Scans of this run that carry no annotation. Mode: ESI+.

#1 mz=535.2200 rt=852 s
| m/z | rel. int. |
|---|---|
| 224.987 | 2 |
| 225.973 | 1 |
| 268.882 | 5 |
| 321.080 | 1 |
| 355.954 | 1 |
| 405.385 | 2 |
| 406.078 | 5 |
| 422.089 | 2 |
| 424.012 | 14 |
| 425.098 | 1 |
| 432.019 | 5 |
| 434.073 | 2 |
| 446.220 | 1 |
| 449.949 | 25 |
| 450.879 | 4 |
| 461.146 | 5 |
| 463.953 | 2 |
| 466.947 | 1 |
| 473.089 | 1 |
| 489.262 | 1 |
| 490.017 | 5 |
| 490.986 | 7 |
| 491.985 | 2 |
| 500.918 | 1 |
| 507.046 | 12 |
| 508.105 | 2 |
| 517.116 | 100 |
| 518.119 | 20 |

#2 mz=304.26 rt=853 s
| m/z | rel. int. |
|---|---|
| 91.107 | 29 |
| 212.124 | 100 |
| 213.088 | 3 |

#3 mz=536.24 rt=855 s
| m/z | rel. int. |
|---|---|
| 225.014 | 3 |
| 268.821 | 5 |
| 360.983 | 2 |
| 405.091 | 2 |
| 406.041 | 3 |
| 422.137 | 2 |
| 422.941 | 2 |
| 423.976 | 14 |
| 424.958 | 5 |
| 431.869 | 2 |
| 432.958 | 2 |
| 449.925 | 33 |
| 450.913 | 10 |
| 452.029 | 3 |
| 461.047 | 8 |
| 462.129 | 2 |
| 464.183 | 2 |
| 489.030 | 2 |
| 489.958 | 4 |
| 490.982 | 6 |
| 492.081 | 4 |
| 501.163 | 3 |
| 507.095 | 16 |
| 508.111 | 6 |
| 509.220 | 2 |
| 517.122 | 100 |
| 518.099 | 30 |
| 519.167 | 8 |

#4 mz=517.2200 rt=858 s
| m/z | rel. int. |
|---|---|
| 179.972 | 2 |
| 196.925 | 8 |
| 197.921 | 37 |
| 210.012 | 2 |
| 222.911 | 100 |
| 250.791 | 44 |
| 261.863 | 4 |
| 266.894 | 4 |
| 276.844 | 3 |
| 305.876 | 2 |
| 307.828 | 7 |
| 332.966 | 4 |
| 333.881 | 3 |
| 351.023 | 6 |
| 362.899 | 8 |
| 388.979 | 6 |
| 405.029 | 4 |
| 405.958 | 36 |
| 431.980 | 15 |
| 433.920 | 31 |
| 446.067 | 8 |
| 472.293 | 4 |
| 472.990 | 16 |
| 473.931 | 4 |
| 488.386 | 3 |
| 489.018 | 29 |
| 499.032 | 37 |
| 499.984 | 3 |

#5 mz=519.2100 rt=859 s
| m/z | rel. int. |
|---|---|
| 196.941 | 14 |
| 197.902 | 51 |
| 198.879 | 25 |
| 222.960 | 100 |
| 223.963 | 94 |
| 224.915 | 39 |
| 250.855 | 45 |
| 251.808 | 50 |
| 252.731 | 18 |
| 276.732 | 10 |
| 363.917 | 16 |
| 364.936 | 10 |
| 406.059 | 23 |
| 406.981 | 59 |
| 408.006 | 50 |
| 433.039 | 26 |
| 433.995 | 23 |
| 434.922 | 45 |
| 435.991 | 20 |
| 447.022 | 16 |
| 472.857 | 12 |
| 473.932 | 48 |
| 474.999 | 23 |
| 475.907 | 24 |
| 489.996 | 47 |
| 491.069 | 29 |
| 500.009 | 64 |
| 501.059 | 57 |

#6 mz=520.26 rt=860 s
| m/z | rel. int. |
|---|---|
| 198.955 | 16 |
| 199.866 | 28 |
| 222.897 | 22 |
| 223.896 | 21 |
| 224.921 | 75 |
| 250.881 | 18 |
| 251.837 | 16 |
| 252.799 | 35 |
| 294.859 | 10 |
| 309.905 | 12 |
| 364.886 | 19 |
| 391.022 | 19 |
| 391.994 | 12 |
| 406.976 | 11 |
| 407.976 | 94 |
| 408.936 | 16 |
| 433.956 | 19 |
| 434.834 | 13 |
| 435.886 | 56 |
| 436.949 | 12 |
| 448.026 | 13 |
| 475.018 | 29 |
| 475.954 | 53 |
| 476.985 | 10 |
| 491.084 | 39 |
| 492.115 | 12 |
| 501.082 | 100 |
| 502.038 | 17 |

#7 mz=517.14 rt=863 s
| m/z | rel. int. |
|---|---|
| 196.964 | 8 |
| 197.890 | 34 |
| 222.902 | 100 |
| 224.019 | 3 |
| 250.791 | 46 |
| 261.888 | 4 |
| 266.858 | 4 |
| 276.886 | 7 |
| 290.011 | 2 |
| 307.156 | 3 |
| 307.935 | 2 |
| 332.869 | 3 |
| 333.831 | 2 |
| 350.963 | 8 |
| 362.989 | 8 |
| 379.819 | 2 |
| 388.902 | 5 |
| 405.003 | 4 |
| 406.000 | 39 |
| 431.922 | 17 |
| 433.924 | 32 |
| 446.051 | 16 |
| 459.998 | 3 |
| 472.239 | 5 |
| 472.981 | 14 |
| 473.899 | 3 |
| 488.997 | 31 |
| 499.044 | 38 |

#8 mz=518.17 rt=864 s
| m/z | rel. int. |
|---|---|
| 196.791 | 6 |
| 197.864 | 30 |
| 222.889 | 100 |
| 223.966 | 20 |
| 250.824 | 46 |
| 251.826 | 4 |
| 261.819 | 3 |
| 276.974 | 5 |
| 307.791 | 5 |
| 334.948 | 3 |
| 350.925 | 8 |
| 351.843 | 4 |
| 363.000 | 8 |
| 389.003 | 4 |
| 404.951 | 4 |
| 406.001 | 36 |
| 407.081 | 3 |
| 431.960 | 21 |
| 433.085 | 4 |
| 433.911 | 20 |
| 445.990 | 6 |
| 472.227 | 4 |
| 472.984 | 17 |
| 473.919 | 7 |
| 489.067 | 27 |
| 490.021 | 7 |
| 499.049 | 35 |
| 500.083 | 11 |

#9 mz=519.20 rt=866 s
| m/z | rel. int. |
|---|---|
| 222.903 | 77 |
| 223.929 | 100 |
| 224.873 | 31 |
| 250.790 | 20 |
| 294.932 | 11 |
| 333.770 | 10 |
| 361.065 | 12 |
| 364.736 | 23 |
| 403.922 | 10 |
| 404.980 | 10 |
| 406.102 | 29 |
| 406.902 | 38 |
| 407.884 | 60 |
| 408.780 | 10 |
| 433.029 | 58 |
| 434.058 | 30 |
| 434.840 | 10 |
| 435.801 | 20 |
| 473.809 | 13 |
| 474.792 | 19 |
| 475.979 | 22 |
| 476.931 | 15 |
| 489.250 | 30 |
| 490.017 | 33 |
| 491.083 | 15 |
| 499.931 | 21 |
| 501.049 | 37 |
| 502.060 | 12 |

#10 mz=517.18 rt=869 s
| m/z | rel. int. |
|---|---|
| 197.938 | 24 |
| 209.840 | 9 |
| 222.918 | 100 |
| 223.925 | 11 |
| 250.819 | 71 |
| 266.876 | 4 |
| 277.105 | 6 |
| 307.939 | 5 |
| 332.922 | 9 |
| 351.067 | 12 |
| 362.881 | 9 |
| 364.019 | 4 |
| 376.858 | 5 |
| 403.121 | 4 |
| 405.316 | 5 |
| 406.056 | 25 |
| 431.978 | 18 |
| 433.022 | 4 |
| 433.834 | 43 |
| 446.106 | 22 |
| 459.851 | 7 |
| 461.442 | 6 |
| 472.773 | 34 |
| 487.859 | 6 |
| 488.997 | 26 |
| 489.970 | 5 |
| 499.081 | 23 |
| 500.053 | 9 |

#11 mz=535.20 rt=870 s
| m/z | rel. int. |
|---|---|
| 196.964 | 41 |
| 197.948 | 64 |
| 198.923 | 31 |
| 199.936 | 7 |
| 224.991 | 7 |
| 264.994 | 71 |
| 265.978 | 61 |
| 266.946 | 27 |
| 268.901 | 5 |
| 292.964 | 16 |
| 293.950 | 11 |
| 294.807 | 6 |
| 336.993 | 7 |
| 338.066 | 14 |
| 420.947 | 8 |
| 421.983 | 11 |
| 422.991 | 11 |
| 423.949 | 21 |
| 448.957 | 13 |
| 449.917 | 26 |
| 488.989 | 15 |
| 490.045 | 44 |
| 490.975 | 25 |
| 506.139 | 15 |
| 507.059 | 16 |
| 516.058 | 58 |
| 517.068 | 100 |
| 518.089 | 8 |

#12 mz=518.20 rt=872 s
| m/z | rel. int. |
|---|---|
| 196.818 | 12 |
| 197.932 | 48 |
| 199.877 | 12 |
| 222.918 | 100 |
| 223.957 | 18 |
| 250.840 | 56 |
| 252.989 | 8 |
| 264.799 | 20 |
| 307.322 | 13 |
| 333.082 | 18 |
| 350.788 | 19 |
| 361.159 | 20 |
| 388.935 | 20 |
| 389.818 | 8 |
| 404.734 | 52 |
| 405.984 | 72 |
| 431.880 | 20 |
| 433.912 | 36 |
| 436.018 | 21 |
| 446.025 | 9 |
| 472.854 | 25 |
| 474.692 | 8 |
| 482.900 | 10 |
| 488.823 | 46 |
| 489.794 | 10 |
| 490.883 | 8 |
| 498.764 | 35 |
| 501.057 | 13 |

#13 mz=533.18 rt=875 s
| m/z | rel. int. |
|---|---|
| 180.113 | 3 |
| 196.967 | 48 |
| 197.911 | 34 |
| 264.921 | 100 |
| 265.916 | 3 |
| 292.851 | 19 |
| 303.923 | 2 |
| 337.018 | 14 |
| 350.030 | 3 |
| 375.936 | 4 |
| 393.926 | 3 |
| 402.006 | 4 |
| 403.944 | 1 |
| 419.953 | 7 |
| 420.954 | 2 |
| 421.988 | 15 |
| 448.000 | 13 |
| 449.664 | 2 |
| 462.128 | 2 |
| 464.931 | 3 |
| 471.013 | 3 |
| 486.970 | 1 |
| 488.096 | 8 |
| 489.003 | 33 |
| 490.011 | 2 |
| 504.972 | 18 |
| 515.034 | 55 |
| 516.066 | 6 |

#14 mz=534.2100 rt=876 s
| m/z | rel. int. |
|---|---|
| 179.985 | 2 |
| 196.967 | 50 |
| 197.966 | 42 |
| 198.901 | 4 |
| 264.942 | 100 |
| 265.950 | 15 |
| 292.900 | 23 |
| 293.904 | 2 |
| 337.040 | 15 |
| 338.081 | 3 |
| 349.966 | 4 |
| 376.093 | 4 |
| 394.090 | 3 |
| 401.996 | 3 |
| 419.981 | 6 |
| 421.409 | 3 |
| 422.041 | 14 |
| 422.958 | 2 |
| 447.991 | 13 |
| 449.010 | 3 |
| 487.993 | 9 |
| 488.973 | 38 |
| 490.002 | 9 |
| 505.032 | 13 |
| 506.063 | 3 |
| 515.082 | 56 |
| 516.091 | 19 |
| 517.027 | 3 |

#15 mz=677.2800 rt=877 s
| m/z | rel. int. |
|---|---|
| 288.282 | 4 |
| 360.802 | 4 |
| 433.050 | 3 |
| 480.941 | 5 |
| 502.084 | 7 |
| 515.448 | 3 |
| 518.058 | 42 |
| 518.934 | 11 |
| 519.978 | 69 |
| 521.152 | 16 |
| 560.260 | 3 |
| 563.355 | 17 |
| 564.003 | 100 |
| 565.136 | 22 |
| 585.789 | 8 |
| 594.071 | 37 |
| 594.815 | 3 |
| 602.829 | 1 |
| 606.067 | 3 |
| 630.809 | 1 |
| 633.068 | 3 |
| 649.161 | 3 |
| 655.574 | 4 |

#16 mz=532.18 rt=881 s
| m/z | rel. int. |
|---|---|
| 180.047 | 2 |
| 196.844 | 44 |
| 197.818 | 23 |
| 223.781 | 7 |
| 244.983 | 2 |
| 264.890 | 100 |
| 292.934 | 17 |
| 330.017 | 2 |
| 337.001 | 10 |
| 350.037 | 7 |
| 353.101 | 4 |
| 386.953 | 2 |
| 394.066 | 4 |
| 401.956 | 4 |
| 404.975 | 7 |
| 421.379 | 2 |
| 422.058 | 11 |
| 422.867 | 3 |
| 448.048 | 14 |
| 449.902 | 8 |
| 470.873 | 2 |
| 488.027 | 7 |
| 488.908 | 38 |
| 490.250 | 2 |
| 497.105 | 9 |
| 505.080 | 8 |
| 515.080 | 64 |
| 516.054 | 8 |

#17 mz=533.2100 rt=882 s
| m/z | rel. int. |
|---|---|
| 196.924 | 47 |
| 197.933 | 51 |
| 223.992 | 3 |
| 264.882 | 100 |
| 266.006 | 5 |
| 292.890 | 4 |
| 294.040 | 3 |
| 298.159 | 6 |
| 316.882 | 5 |
| 337.028 | 15 |
| 349.194 | 4 |
| 351.975 | 4 |
| 376.967 | 10 |
| 388.228 | 3 |
| 402.038 | 5 |
| 419.970 | 5 |
| 421.818 | 5 |
| 423.860 | 9 |
| 447.922 | 14 |
| 449.706 | 5 |
| 471.798 | 3 |
| 488.433 | 5 |
| 489.043 | 59 |
| 490.119 | 6 |
| 497.920 | 14 |
| 505.023 | 17 |
| 514.914 | 53 |
| 516.127 | 8 |

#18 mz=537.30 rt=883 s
| m/z | rel. int. |
|---|---|
| 199.981 | 14 |
| 266.153 | 5 |
| 267.148 | 4 |
| 268.900 | 14 |
| 310.160 | 10 |
| 339.019 | 6 |
| 369.284 | 3 |
| 375.214 | 19 |
| 378.862 | 8 |
| 420.889 | 7 |
| 422.817 | 15 |
| 423.946 | 19 |
| 425.972 | 8 |
| 450.942 | 26 |
| 451.816 | 17 |
| 461.994 | 7 |
| 465.898 | 5 |
| 474.252 | 5 |
| 475.291 | 5 |
| 489.788 | 4 |
| 490.930 | 6 |
| 492.781 | 9 |
| 501.172 | 8 |
| 508.070 | 20 |
| 509.142 | 23 |
| 518.092 | 100 |
| 519.157 | 37 |
| 535.686 | 5 |

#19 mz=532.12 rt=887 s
| m/z | rel. int. |
|---|---|
| 179.863 | 11 |
| 197.095 | 22 |
| 197.893 | 14 |
| 220.221 | 7 |
| 264.856 | 100 |
| 270.826 | 7 |
| 304.037 | 6 |
| 331.894 | 7 |
| 336.804 | 20 |
| 353.182 | 6 |
| 360.758 | 7 |
| 402.001 | 2 |
| 404.961 | 7 |
| 451.162 | 6 |
| 489.109 | 17 |
| 514.776 | 46 |

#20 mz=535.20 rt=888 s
| m/z | rel. int. |
|---|---|
| 184.846 | 3 |
| 198.069 | 4 |
| 222.967 | 2 |
| 225.872 | 2 |
| 266.213 | 4 |
| 268.826 | 6 |
| 290.972 | 3 |
| 294.850 | 3 |
| 336.797 | 5 |
| 422.022 | 2 |
| 424.127 | 14 |
| 432.067 | 3 |
| 433.779 | 4 |
| 449.196 | 2 |
| 449.907 | 33 |
| 450.930 | 4 |
| 451.949 | 2 |
| 461.038 | 10 |
| 473.873 | 5 |
| 479.067 | 3 |
| 489.294 | 4 |
| 490.004 | 9 |
| 491.076 | 4 |
| 492.885 | 6 |
| 501.133 | 3 |
| 507.110 | 6 |
| 517.122 | 100 |
| 518.109 | 25 |

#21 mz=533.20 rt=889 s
| m/z | rel. int. |
|---|---|
| 179.965 | 10 |
| 197.934 | 65 |
| 250.970 | 9 |
| 264.925 | 100 |
| 265.955 | 14 |
| 292.931 | 11 |
| 349.874 | 6 |
| 354.002 | 30 |
| 401.942 | 9 |
| 405.047 | 7 |
| 405.998 | 6 |
| 422.885 | 10 |
| 458.352 | 10 |
| 461.144 | 4 |
| 464.687 | 13 |
| 470.847 | 12 |
| 488.245 | 28 |
| 489.181 | 5 |
| 489.861 | 6 |
| 497.501 | 4 |
| 504.840 | 6 |
| 515.043 | 60 |
| 515.859 | 16 |
| 516.823 | 14 |

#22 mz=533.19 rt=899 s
| m/z | rel. int. |
|---|---|
| 196.898 | 38 |
| 197.849 | 27 |
| 224.945 | 1 |
| 264.893 | 100 |
| 265.917 | 6 |
| 291.827 | 1 |
| 292.825 | 11 |
| 303.766 | 2 |
| 336.930 | 13 |
| 353.781 | 1 |
| 375.985 | 2 |
| 419.152 | 3 |
| 419.991 | 4 |
| 421.911 | 9 |
| 447.947 | 10 |
| 449.760 | 3 |
| 459.938 | 2 |
| 461.687 | 2 |
| 464.848 | 3 |
| 468.734 | 1 |
| 472.261 | 1 |
| 487.863 | 9 |
| 489.017 | 27 |
| 490.011 | 5 |
| 491.087 | 1 |
| 504.993 | 14 |
| 515.042 | 49 |
| 516.126 | 9 |

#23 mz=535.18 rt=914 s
| m/z | rel. int. |
|---|---|
| 224.830 | 6 |
| 245.067 | 2 |
| 276.229 | 3 |
| 335.754 | 3 |
| 342.853 | 2 |
| 354.078 | 3 |
| 389.192 | 2 |
| 396.239 | 2 |
| 405.709 | 8 |
| 421.283 | 3 |
| 422.834 | 8 |
| 423.929 | 7 |
| 424.850 | 2 |
| 425.906 | 8 |
| 432.383 | 4 |
| 445.776 | 3 |
| 449.935 | 17 |
| 450.976 | 5 |
| 460.893 | 3 |
| 466.678 | 3 |
| 488.677 | 3 |
| 489.825 | 2 |
| 499.028 | 5 |
| 500.109 | 4 |
| 506.898 | 5 |
| 507.806 | 6 |
| 517.127 | 100 |
| 518.167 | 18 |

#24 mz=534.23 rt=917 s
| m/z | rel. int. |
|---|---|
| 196.881 | 5 |
| 198.797 | 3 |
| 264.839 | 9 |
| 291.766 | 5 |
| 322.109 | 5 |
| 338.767 | 3 |
| 378.907 | 7 |
| 388.981 | 6 |
| 389.817 | 6 |
| 405.801 | 4 |
| 406.979 | 13 |
| 411.708 | 7 |
| 422.853 | 8 |
| 423.941 | 11 |
| 424.894 | 12 |
| 446.046 | 4 |
| 449.777 | 30 |
| 461.149 | 4 |
| 463.942 | 9 |
| 466.812 | 6 |
| 473.776 | 5 |
| 479.819 | 3 |
| 491.113 | 12 |
| 499.229 | 3 |
| 506.921 | 3 |
| 515.062 | 15 |
| 516.440 | 12 |
| 517.117 | 100 |

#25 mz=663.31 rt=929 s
| m/z | rel. int. |
|---|---|
| 392.973 | 2 |
| 460.217 | 2 |
| 502.067 | 2 |
| 504.556 | 1 |
| 513.983 | 1 |
| 548.080 | 49 |
| 549.021 | 7 |
| 573.998 | 2 |
| 591.078 | 6 |
| 592.068 | 100 |
| 593.068 | 12 |
| 606.753 | 1 |
| 645.054 | 7 |

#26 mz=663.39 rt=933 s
| m/z | rel. int. |
|---|---|
| 265.984 | 3 |
| 490.286 | 8 |
| 495.110 | 6 |
| 505.786 | 6 |
| 547.097 | 8 |
| 548.030 | 22 |
| 549.401 | 4 |
| 551.163 | 10 |
| 591.271 | 15 |
| 592.131 | 100 |
| 592.969 | 19 |
| 595.507 | 2 |
| 601.082 | 1 |
| 606.594 | 3 |

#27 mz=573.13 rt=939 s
| m/z | rel. int. |
|---|---|
| 330.883 | 11 |
| 346.818 | 3 |
| 515.156 | 100 |
| 537.079 | 4 |
| 544.000 | 11 |

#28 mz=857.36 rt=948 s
| m/z | rel. int. |
|---|---|
| 340.188 | 10 |
| 410.030 | 7 |
| 493.840 | 15 |
| 497.938 | 13 |
| 517.428 | 6 |
| 518.082 | 6 |
| 525.045 | 7 |
| 537.372 | 7 |
| 545.019 | 6 |
| 573.104 | 9 |
| 580.714 | 7 |
| 586.047 | 10 |
| 611.237 | 6 |
| 613.036 | 6 |
| 637.762 | 12 |
| 657.604 | 8 |
| 667.198 | 9 |
| 682.963 | 10 |
| 700.143 | 77 |
| 701.146 | 44 |
| 726.082 | 8 |
| 730.826 | 8 |
| 744.136 | 100 |
| 745.148 | 42 |
| 752.049 | 16 |
| 785.305 | 5 |
| 838.820 | 6 |
| 840.171 | 6 |

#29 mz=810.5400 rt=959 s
| m/z | rel. int. |
|---|---|
| 246.953 | 9 |
| 252.863 | 2 |
| 288.772 | 7 |
| 291.118 | 16 |
| 308.761 | 2 |
| 366.918 | 7 |
| 378.445 | 3 |
| 396.784 | 4 |
| 404.889 | 4 |
| 447.711 | 5 |
| 510.113 | 3 |
| 573.111 | 5 |
| 617.232 | 3 |
| 686.885 | 7 |
| 697.173 | 2 |
| 704.989 | 12 |
| 741.870 | 2 |
| 748.799 | 3 |
| 764.848 | 2 |
| 782.183 | 9 |
| 792.240 | 9 |
| 793.018 | 100 |

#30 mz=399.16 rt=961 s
| m/z | rel. int. |
|---|---|
| 238.861 | 14 |
| 298.868 | 100 |
| 353.039 | 2 |

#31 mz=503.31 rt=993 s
| m/z | rel. int. |
|---|---|
| 264.934 | 1 |
| 334.867 | 2 |
| 358.938 | 6 |
| 359.948 | 11 |
| 398.249 | 1 |
| 411.089 | 3 |
| 484.140 | 3 |
| 484.977 | 100 |
| 485.989 | 96 |

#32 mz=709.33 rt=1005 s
| m/z | rel. int. |
|---|---|
| 378.733 | 3 |
| 404.860 | 13 |
| 406.056 | 2 |
| 417.971 | 5 |
| 455.940 | 6 |
| 492.197 | 4 |
| 508.983 | 4 |
| 513.093 | 4 |
| 515.117 | 5 |
| 518.119 | 13 |
| 519.046 | 7 |
| 519.958 | 3 |
| 533.882 | 3 |
| 552.124 | 100 |
| 553.197 | 20 |
| 578.063 | 5 |
| 580.688 | 2 |
| 585.170 | 6 |
| 586.087 | 7 |
| 596.047 | 100 |
| 597.108 | 30 |
| 598.097 | 2 |
| 620.392 | 5 |
| 626.045 | 5 |
| 650.348 | 7 |
| 653.070 | 5 |
| 681.502 | 10 |
| 692.217 | 3 |

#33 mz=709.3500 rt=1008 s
| m/z | rel. int. |
|---|---|
| 368.682 | 2 |
| 378.821 | 6 |
| 404.925 | 3 |
| 417.916 | 4 |
| 461.732 | 2 |
| 473.973 | 2 |
| 492.154 | 3 |
| 502.729 | 3 |
| 509.137 | 3 |
| 509.859 | 2 |
| 512.760 | 2 |
| 513.738 | 3 |
| 517.943 | 19 |
| 526.709 | 2 |
| 552.130 | 100 |
| 553.093 | 36 |
| 569.205 | 2 |
| 578.841 | 3 |
| 595.293 | 3 |
| 596.043 | 87 |
| 597.003 | 32 |
| 604.390 | 4 |
| 626.012 | 2 |
| 650.103 | 5 |
| 651.203 | 6 |
| 663.414 | 2 |
| 676.740 | 2 |
| 682.063 | 6 |

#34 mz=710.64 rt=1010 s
| m/z | rel. int. |
|---|---|
| 407.096 | 8 |
| 419.801 | 8 |
| 422.804 | 20 |
| 447.210 | 14 |
| 463.100 | 7 |
| 491.933 | 19 |
| 509.899 | 16 |
| 514.944 | 13 |
| 516.536 | 14 |
| 518.926 | 13 |
| 535.016 | 7 |
| 546.736 | 8 |
| 551.737 | 10 |
| 553.037 | 100 |
| 554.145 | 14 |
| 570.251 | 10 |
| 573.020 | 6 |
| 576.268 | 11 |
| 586.697 | 16 |
| 596.939 | 22 |
| 598.011 | 59 |
| 612.139 | 15 |
| 627.958 | 9 |
| 648.005 | 10 |
| 651.137 | 9 |
| 667.285 | 6 |
| 672.886 | 17 |
| 702.816 | 11 |

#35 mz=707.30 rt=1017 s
| m/z | rel. int. |
|---|---|
| 362.993 | 1 |
| 379.062 | 1 |
| 406.959 | 4 |
| 492.056 | 10 |
| 507.002 | 1 |
| 518.087 | 2 |
| 520.115 | 5 |
| 550.095 | 54 |
| 551.070 | 1 |
| 560.226 | 1 |
| 576.003 | 2 |
| 586.029 | 11 |
| 594.001 | 100 |
| 595.091 | 3 |
| 677.057 | 2 |
| 689.143 | 2 |
| 692.049 | 1 |

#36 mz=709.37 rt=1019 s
| m/z | rel. int. |
|---|---|
| 408.002 | 3 |
| 465.259 | 2 |
| 474.063 | 2 |
| 492.020 | 7 |
| 493.064 | 3 |
| 494.017 | 4 |
| 518.030 | 5 |
| 519.786 | 4 |
| 521.145 | 7 |
| 532.721 | 2 |
| 550.213 | 16 |
| 551.134 | 37 |
| 552.059 | 62 |
| 553.069 | 10 |
| 577.845 | 2 |
| 586.053 | 6 |
| 587.153 | 9 |
| 588.082 | 6 |
| 593.976 | 16 |
| 595.055 | 100 |
| 596.050 | 89 |
| 596.998 | 11 |
| 650.167 | 4 |
| 653.042 | 3 |
| 690.160 | 2 |
| 691.086 | 2 |
| 692.876 | 2 |
| 707.524 | 5 |

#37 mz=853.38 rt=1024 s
| m/z | rel. int. |
|---|---|
| 405.076 | 5 |
| 447.032 | 4 |
| 515.041 | 4 |
| 518.106 | 12 |
| 560.195 | 15 |
| 575.157 | 9 |
| 585.335 | 3 |
| 586.156 | 5 |
| 653.173 | 3 |
| 667.163 | 3 |
| 677.242 | 6 |
| 678.269 | 7 |
| 695.239 | 9 |
| 696.253 | 73 |
| 697.229 | 23 |
| 717.255 | 6 |
| 722.182 | 3 |
| 733.346 | 4 |
| 740.155 | 51 |
| 741.162 | 18 |
| 747.285 | 6 |
| 759.246 | 8 |
| 761.209 | 100 |
| 762.242 | 28 |
| 794.280 | 3 |
| 825.169 | 7 |
| 826.148 | 5 |
| 835.235 | 5 |

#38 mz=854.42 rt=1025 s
| m/z | rel. int. |
|---|---|
| 462.094 | 3 |
| 518.140 | 5 |
| 560.259 | 10 |
| 561.119 | 3 |
| 575.198 | 7 |
| 586.522 | 3 |
| 667.300 | 3 |
| 677.279 | 3 |
| 678.288 | 3 |
| 695.332 | 4 |
| 696.233 | 18 |
| 697.251 | 11 |
| 698.254 | 8 |
| 717.382 | 3 |
| 722.164 | 3 |
| 733.380 | 3 |
| 740.204 | 22 |
| 741.221 | 13 |
| 742.289 | 6 |
| 759.266 | 5 |
| 760.617 | 6 |
| 761.335 | 100 |
| 762.307 | 36 |
| 763.371 | 4 |
| 825.335 | 7 |
| 835.268 | 4 |
| 836.154 | 3 |
| 837.123 | 3 |

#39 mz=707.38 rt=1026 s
| m/z | rel. int. |
|---|---|
| 319.716 | 6 |
| 396.781 | 2 |
| 432.027 | 3 |
| 472.796 | 3 |
| 489.997 | 5 |
| 492.333 | 2 |
| 549.999 | 12 |
| 551.009 | 15 |
| 576.002 | 2 |
| 585.567 | 4 |
| 586.200 | 11 |
| 594.078 | 100 |
| 595.077 | 23 |
| 631.163 | 2 |
| 689.489 | 3 |

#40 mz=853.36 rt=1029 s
| m/z | rel. int. |
|---|---|
| 446.924 | 5 |
| 518.052 | 7 |
| 560.128 | 21 |
| 560.991 | 4 |
| 575.136 | 9 |
| 586.030 | 9 |
| 611.127 | 4 |
| 653.085 | 6 |
| 677.215 | 8 |
| 678.273 | 9 |
| 692.238 | 3 |
| 695.163 | 7 |
| 696.167 | 73 |
| 697.277 | 31 |
| 717.187 | 4 |
| 722.141 | 4 |
| 739.101 | 4 |
| 740.153 | 53 |
| 741.133 | 22 |
| 747.123 | 3 |
| 758.533 | 3 |
| 759.204 | 11 |
| 760.183 | 5 |
| 761.220 | 100 |
| 762.209 | 24 |
| 825.159 | 6 |
| 826.267 | 6 |
| 835.396 | 11 |

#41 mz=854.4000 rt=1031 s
| m/z | rel. int. |
|---|---|
| 400.975 | 3 |
| 447.095 | 3 |
| 515.132 | 5 |
| 518.099 | 6 |
| 519.243 | 3 |
| 560.186 | 13 |
| 561.188 | 3 |
| 575.214 | 9 |
| 678.216 | 4 |
| 679.324 | 3 |
| 695.479 | 7 |
| 696.277 | 27 |
| 697.197 | 10 |
| 698.210 | 6 |
| 717.282 | 3 |
| 733.204 | 3 |
| 740.307 | 29 |
| 741.252 | 7 |
| 742.250 | 9 |
| 747.300 | 3 |
| 759.271 | 6 |
| 760.515 | 5 |
| 761.292 | 100 |
| 762.259 | 43 |
| 763.318 | 5 |
| 825.315 | 8 |
| 835.357 | 8 |
| 836.438 | 5 |

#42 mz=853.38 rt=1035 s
| m/z | rel. int. |
|---|---|
| 401.268 | 4 |
| 403.121 | 4 |
| 404.894 | 4 |
| 446.953 | 4 |
| 492.167 | 4 |
| 518.150 | 14 |
| 560.198 | 12 |
| 575.188 | 8 |
| 586.080 | 7 |
| 611.211 | 4 |
| 677.368 | 7 |
| 678.257 | 5 |
| 679.264 | 3 |
| 695.251 | 6 |
| 696.234 | 83 |
| 697.240 | 22 |
| 717.329 | 5 |
| 722.183 | 4 |
| 740.197 | 44 |
| 741.201 | 24 |
| 747.237 | 4 |
| 759.195 | 10 |
| 761.224 | 100 |
| 762.251 | 18 |
| 794.121 | 4 |
| 825.277 | 10 |
| 835.217 | 9 |
| 836.198 | 5 |

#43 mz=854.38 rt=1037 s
| m/z | rel. int. |
|---|---|
| 403.189 | 2 |
| 447.152 | 3 |
| 518.184 | 7 |
| 560.142 | 14 |
| 561.098 | 2 |
| 575.047 | 6 |
| 585.903 | 4 |
| 667.211 | 2 |
| 678.365 | 2 |
| 695.198 | 5 |
| 696.210 | 21 |
| 697.323 | 10 |
| 698.347 | 6 |
| 717.341 | 2 |
| 733.241 | 4 |
| 740.229 | 28 |
| 741.251 | 11 |
| 742.095 | 6 |
| 747.277 | 3 |
| 759.308 | 5 |
| 760.370 | 2 |
| 761.283 | 100 |
| 762.264 | 38 |
| 763.340 | 5 |
| 825.255 | 5 |
| 826.474 | 3 |
| 835.327 | 6 |
| 836.282 | 6 |

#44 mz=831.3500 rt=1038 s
| m/z | rel. int. |
|---|---|
| 490.863 | 21 |
| 507.025 | 13 |
| 510.022 | 43 |
| 517.035 | 18 |
| 524.909 | 13 |
| 535.039 | 100 |
| 537.061 | 24 |
| 563.099 | 28 |
| 587.085 | 10 |
| 589.038 | 27 |
| 601.057 | 18 |
| 616.957 | 27 |
| 629.081 | 37 |
| 653.022 | 56 |
| 667.046 | 11 |
| 678.936 | 13 |
| 681.013 | 29 |
| 683.205 | 11 |
| 692.877 | 12 |
| 721.131 | 10 |
| 725.057 | 53 |
| 739.141 | 12 |
| 759.261 | 14 |
| 767.343 | 12 |
| 785.081 | 35 |
| 803.091 | 71 |
| 804.027 | 11 |
| 813.074 | 91 |

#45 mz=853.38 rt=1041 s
| m/z | rel. int. |
|---|---|
| 404.991 | 4 |
| 518.157 | 13 |
| 560.187 | 16 |
| 561.036 | 4 |
| 575.143 | 8 |
| 586.081 | 6 |
| 613.141 | 3 |
| 653.163 | 4 |
| 667.163 | 4 |
| 677.409 | 6 |
| 678.262 | 9 |
| 695.203 | 8 |
| 696.214 | 77 |
| 697.239 | 28 |
| 717.230 | 6 |
| 722.169 | 4 |
| 733.326 | 4 |
| 739.232 | 4 |
| 740.236 | 54 |
| 741.205 | 21 |
| 747.225 | 5 |
| 759.158 | 7 |
| 761.193 | 100 |
| 762.255 | 23 |
| 825.264 | 13 |
| 826.296 | 4 |
| 835.190 | 7 |
| 836.282 | 4 |

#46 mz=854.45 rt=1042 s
| m/z | rel. int. |
|---|---|
| 405.002 | 3 |
| 492.252 | 3 |
| 518.140 | 5 |
| 560.213 | 18 |
| 575.201 | 6 |
| 586.221 | 5 |
| 588.284 | 3 |
| 679.269 | 4 |
| 695.413 | 6 |
| 696.261 | 31 |
| 697.270 | 13 |
| 698.234 | 7 |
| 717.318 | 3 |
| 718.239 | 3 |
| 723.118 | 3 |
| 733.271 | 2 |
| 740.162 | 24 |
| 741.261 | 14 |
| 742.122 | 8 |
| 747.299 | 5 |
| 759.221 | 10 |
| 761.280 | 100 |
| 762.288 | 45 |
| 763.338 | 5 |
| 825.379 | 6 |
| 826.289 | 3 |
| 835.317 | 9 |
| 836.211 | 4 |

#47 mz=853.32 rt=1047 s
| m/z | rel. int. |
|---|---|
| 405.000 | 4 |
| 446.979 | 3 |
| 457.914 | 3 |
| 462.077 | 3 |
| 476.067 | 4 |
| 518.154 | 13 |
| 560.138 | 13 |
| 575.127 | 8 |
| 586.156 | 4 |
| 587.159 | 4 |
| 677.325 | 5 |
| 678.212 | 8 |
| 678.994 | 4 |
| 695.185 | 3 |
| 696.235 | 77 |
| 697.252 | 20 |
| 717.277 | 5 |
| 722.159 | 4 |
| 733.252 | 4 |
| 740.136 | 42 |
| 741.152 | 14 |
| 759.233 | 6 |
| 761.223 | 100 |
| 762.201 | 17 |
| 825.189 | 10 |
| 826.207 | 4 |
| 835.238 | 6 |
| 836.260 | 3 |

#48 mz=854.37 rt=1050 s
| m/z | rel. int. |
|---|---|
| 462.969 | 3 |
| 476.098 | 3 |
| 518.229 | 3 |
| 560.067 | 17 |
| 561.167 | 8 |
| 575.056 | 10 |
| 576.177 | 4 |
| 587.185 | 4 |
| 613.048 | 4 |
| 627.168 | 3 |
| 677.340 | 5 |
| 679.196 | 3 |
| 695.260 | 3 |
| 696.172 | 26 |
| 697.290 | 30 |
| 698.263 | 10 |
| 740.119 | 24 |
| 741.175 | 26 |
| 742.212 | 7 |
| 748.211 | 5 |
| 759.347 | 4 |
| 760.445 | 6 |
| 761.257 | 100 |
| 762.216 | 58 |
| 763.306 | 5 |
| 770.234 | 3 |
| 835.228 | 7 |
| 836.406 | 10 |

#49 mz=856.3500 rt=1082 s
| m/z | rel. int. |
|---|---|
| 519.867 | 4 |
| 561.169 | 6 |
| 562.159 | 17 |
| 577.209 | 7 |
| 669.219 | 4 |
| 680.155 | 6 |
| 697.198 | 8 |
| 698.195 | 30 |
| 699.228 | 16 |
| 741.378 | 6 |
| 742.135 | 29 |
| 743.176 | 16 |
| 744.209 | 6 |
| 749.485 | 4 |
| 761.184 | 4 |
| 762.235 | 15 |
| 763.247 | 100 |
| 764.201 | 39 |
| 828.211 | 6 |
| 837.468 | 11 |

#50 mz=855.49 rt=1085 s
| m/z | rel. int. |
|---|---|
| 518.154 | 4 |
| 519.119 | 11 |
| 520.262 | 8 |
| 560.097 | 6 |
| 561.993 | 6 |
| 574.766 | 7 |
| 612.163 | 8 |
| 615.149 | 5 |
| 627.357 | 4 |
| 679.197 | 4 |
| 697.207 | 24 |
| 698.172 | 41 |
| 699.231 | 14 |
| 723.101 | 4 |
| 740.001 | 5 |
| 741.189 | 28 |
| 742.158 | 23 |
| 743.227 | 8 |
| 748.169 | 5 |
| 760.081 | 8 |
| 761.335 | 13 |
| 762.215 | 100 |
| 763.243 | 50 |
| 764.074 | 4 |
| 776.152 | 4 |
| 826.279 | 5 |
| 827.362 | 5 |
| 836.073 | 6 |

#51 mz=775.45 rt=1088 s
| m/z | rel. int. |
|---|---|
| 363.092 | 2 |
| 418.019 | 1 |
| 444.008 | 1 |
| 459.927 | 1 |
| 460.788 | 2 |
| 481.050 | 2 |
| 488.016 | 2 |
| 491.911 | 2 |
| 517.998 | 4 |
| 530.099 | 1 |
| 574.029 | 1 |
| 575.236 | 4 |
| 585.953 | 13 |
| 587.115 | 1 |
| 601.072 | 1 |
| 601.822 | 2 |
| 618.150 | 64 |
| 619.204 | 25 |
| 638.118 | 4 |
| 638.999 | 3 |
| 649.255 | 1 |
| 662.076 | 100 |
| 663.112 | 45 |
| 692.096 | 3 |
| 716.795 | 2 |
| 731.526 | 1 |
| 748.328 | 2 |

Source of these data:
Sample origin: Microcystis aeruginosa
MS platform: LCQ Classic
Study: Microcystis aeruginosa
Keywords: proteomics
MassIVE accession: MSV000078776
